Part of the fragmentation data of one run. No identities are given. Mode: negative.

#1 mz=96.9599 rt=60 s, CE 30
78.9589 61
96.9600 999

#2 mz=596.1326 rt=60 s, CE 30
180.0663 52
189.9957 13
234.9934 22
236.0006 29
251.9962 21
260.9962 14
279.0068 34
307.0016 148
308.0081 19
309.0170 14
325.0120 88
398.0309 12
415.0583 999
416.0616 45

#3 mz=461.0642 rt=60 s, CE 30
89.0244 11
180.0658 41
189.9955 70
217.1202 18
233.9857 16
234.9929 58
236.0012 161
251.9961 135
260.9964 34
279.0062 56
279.9915 142
298.0020 70
307.0018 275
308.0078 36
309.0181 27
325.0122 113
342.0411 12
398.0316 15
415.0591 999
415.1142 21
415.1337 24
416.0604 30

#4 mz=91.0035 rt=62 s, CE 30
43.0189 14
44.9981 999
45.0231 12

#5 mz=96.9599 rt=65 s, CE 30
78.9589 27
96.9599 999

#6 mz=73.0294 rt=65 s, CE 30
44.9981 14
73.0293 999

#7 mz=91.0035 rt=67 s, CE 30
43.0189 11
44.9981 999

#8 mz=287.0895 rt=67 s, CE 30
73.0405 12
74.0245 18
80.9651 43
88.0403 29
112.9369 16
118.0506 11
120.0123 35
122.0246 19
122.0612 14
123.0281 13
130.0504 29
130.0870 13
135.0310 100
158.0930 17
161.0428 28
162.0229 21
174.0411 21
189.0224 235
190.0176 14
200.1763 12
205.0175 15
206.0132 27
206.9967 69
207.0504 14
208.0280 83
225.0884 17
241.0830 39
243.0979 18
244.0943 36
244.1658 96
251.0781 999
252.0828 30
253.0829 15
269.1603 18
270.1093 14
287.0856 38

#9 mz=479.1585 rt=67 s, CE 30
92.0352 6
96.9598 6
251.0775 11
385.6563 6
479.1582 999

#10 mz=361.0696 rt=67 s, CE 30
88.0403 16
130.0508 48
130.0870 108
185.0142 18
185.9867 131
186.0218 298
187.0289 20
188.0341 11
202.0167 102
204.0327 26
220.0269 15
229.9756 51
230.0117 131
231.0193 17
232.0208 24
247.9933 11
248.0223 125
287.1352 12
291.0637 32
313.0828 14
315.0630 212
315.1018 307
331.0947 21
333.1111 999

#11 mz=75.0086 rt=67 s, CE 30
72.9931 13
75.0086 999

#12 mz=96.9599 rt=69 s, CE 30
78.9589 28
96.9599 999

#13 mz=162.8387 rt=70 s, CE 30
44.9981 13
48.0342 8
59.0136 25
66.0677 8
73.0295 19
79.9571 16
89.0241 9
91.0552 22
100.0485 11
119.0351 10
162.8388 999

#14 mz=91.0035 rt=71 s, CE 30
44.9981 999

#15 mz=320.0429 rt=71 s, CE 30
61.9882 280
122.0244 53
144.9592 526
145.9294 44
186.0219 74
188.9489 336
230.0452 88
274.0374 999
275.0389 40
285.0537 93
312.9669 38

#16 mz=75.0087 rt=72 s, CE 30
72.9931 17
75.0086 999

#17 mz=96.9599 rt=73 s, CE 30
78.9589 27
96.9599 999

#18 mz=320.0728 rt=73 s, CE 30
61.9883 999
144.9594 226
186.0223 44
188.9488 114
230.0420 36
274.0372 449
276.0163 32
283.3346 26
285.0551 71

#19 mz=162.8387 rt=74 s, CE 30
59.0138 13
73.0294 10
74.0326 5
79.9573 6
91.0551 16
119.0502 11
162.8386 999

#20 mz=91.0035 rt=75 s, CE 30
44.9981 999

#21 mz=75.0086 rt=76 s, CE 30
72.9930 16
75.0086 999

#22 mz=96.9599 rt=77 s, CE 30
78.9589 27
96.9599 999

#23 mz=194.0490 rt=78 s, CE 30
44.9981 50
80.9650 67
106.9807 38
139.9987 29
158.8467 76
194.0489 999

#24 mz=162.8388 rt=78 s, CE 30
44.9982 6
59.0139 9
73.0292 5
91.0551 12
119.0501 7
162.8386 999

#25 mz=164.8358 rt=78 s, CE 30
44.9983 12
78.9859 22
79.9574 39
80.9651 176
84.0960 12
93.0341 13
96.9599 18
98.0530 12
133.9865 14
143.8756 13
147.0452 55
164.8359 999

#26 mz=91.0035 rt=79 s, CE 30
44.9981 999

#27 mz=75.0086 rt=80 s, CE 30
72.9930 14
75.0086 999

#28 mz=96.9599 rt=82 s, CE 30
78.9589 30
96.9599 999

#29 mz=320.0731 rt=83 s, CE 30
61.9883 387
127.0514 37
144.9591 49
148.0436 86
166.0509 63
188.9481 48
274.0379 117
285.0546 999
302.0815 128

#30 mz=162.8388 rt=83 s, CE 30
59.0137 9
91.0552 11
119.0503 6
162.8387 999

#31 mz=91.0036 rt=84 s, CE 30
44.9981 999

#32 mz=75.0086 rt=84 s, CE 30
72.9930 16
75.0086 999

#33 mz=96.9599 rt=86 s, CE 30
78.9589 32
96.9599 999

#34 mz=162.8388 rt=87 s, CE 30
44.9982 6
59.0137 9
91.0553 9
119.0502 8
162.8387 999

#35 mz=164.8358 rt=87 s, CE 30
44.9981 18
45.0489 18
68.0148 16
79.9574 22
80.9651 66
93.0343 32
96.9598 22
121.0297 15
147.0452 55
164.8358 999

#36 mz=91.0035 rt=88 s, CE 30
44.9981 999

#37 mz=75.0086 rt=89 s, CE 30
72.9930 16
75.0086 999

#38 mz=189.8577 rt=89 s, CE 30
61.9883 100
100.9532 11
102.9486 140
143.8648 999
144.9590 33
145.9613 16
146.0609 21
146.9383 50
161.8755 288
189.8576 161

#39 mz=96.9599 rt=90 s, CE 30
78.9589 33
96.9599 999

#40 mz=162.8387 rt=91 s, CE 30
59.0138 12
73.0293 7
91.0552 12
119.0501 9
162.8386 999

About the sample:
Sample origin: Mus musculus
Mass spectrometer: Thermo Orbitrap Exploris 120
Study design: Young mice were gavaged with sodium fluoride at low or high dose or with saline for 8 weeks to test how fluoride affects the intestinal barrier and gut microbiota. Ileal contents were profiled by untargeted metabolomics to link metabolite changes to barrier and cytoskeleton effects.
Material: ileal contents
Treatment: sodium fluoride (gavage)
Dose: 24 mg/kg
Time: 8 weeks
Extract: 80% methanol-water
Strain: C57BL/6J
Project: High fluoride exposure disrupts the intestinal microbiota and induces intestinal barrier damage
